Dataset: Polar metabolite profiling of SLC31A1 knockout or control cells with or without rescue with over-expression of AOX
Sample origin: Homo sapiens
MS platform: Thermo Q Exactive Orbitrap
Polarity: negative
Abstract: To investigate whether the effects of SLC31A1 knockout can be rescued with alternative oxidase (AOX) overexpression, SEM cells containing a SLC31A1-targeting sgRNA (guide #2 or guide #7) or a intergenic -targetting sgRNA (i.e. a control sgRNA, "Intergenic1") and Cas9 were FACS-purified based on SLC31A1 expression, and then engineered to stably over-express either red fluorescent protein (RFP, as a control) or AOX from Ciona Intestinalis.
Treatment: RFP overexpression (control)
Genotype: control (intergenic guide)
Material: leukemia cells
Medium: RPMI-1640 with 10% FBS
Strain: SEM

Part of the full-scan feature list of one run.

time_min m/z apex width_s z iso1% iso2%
8.72 347.026 2.3e5 6 - - -
8.72 271.004 2.1e5 9 - - -
8.72 381.110 1.6e5 10 - - -
8.72 409.008 1.5e5 4 - - -
8.74 608.161 3.9e5 12 - - -
8.74 429.049 2.3e5 7 - - -
8.74 126.003 5.8e5 13 - - -
8.74 157.014 5.5e5 6 - - -
8.74 106.996 5.0e5 38 - - -
8.74 301.043 4.4e5 10 - - -
8.74 609.167 2.9e5 4 - - -
8.74 411.078 2.4e5 7 1 8 -
8.74 317.052 2.3e5 4 - - -
8.74 337.078 2.0e5 4 - - -
8.77 152.989 6.1e5 33 - - -
8.77 350.063 6.1e5 4 - - -
8.77 535.075 4.8e5 4 - - -
8.77 340.061 4.3e5 22 - - -
8.77 391.053 3.3e5 4 - - -
8.77 607.939 2.1e5 4 - - -
8.79 131.035 1.1e6 28 - - -
8.79 365.037 6.2e5 10 - - -
8.79 322.022 5.4e5 13 1 6 -
8.79 125.011 4.0e5 9 - - -
8.79 456.087 3.8e5 16 - - -
8.79 302.036 3.4e5 7 - - -
8.79 349.043 2.7e5 3 - - -
8.81 351.021 1.5e5 13 - - -
8.82 375.003 7.8e5 19 1 38 -
8.82 524.094 3.2e5 15 - - -
8.84 360.047 1.6e6 33 1 34 -
8.84 471.071 4.8e5 10 1 14 -
8.84 489.068 4.2e5 4 - - -
8.84 350.050 4.1e5 12 - - -
8.84 354.065 3.2e5 4 - - -
8.87 353.062 1.6e6 19 - - -
8.87 83.014 1.4e6 22 - - -
8.87 176.020 1.4e6 22 - - -
8.87 335.043 1.2e6 4 - - -
8.87 523.092 1.1e6 9 - - -
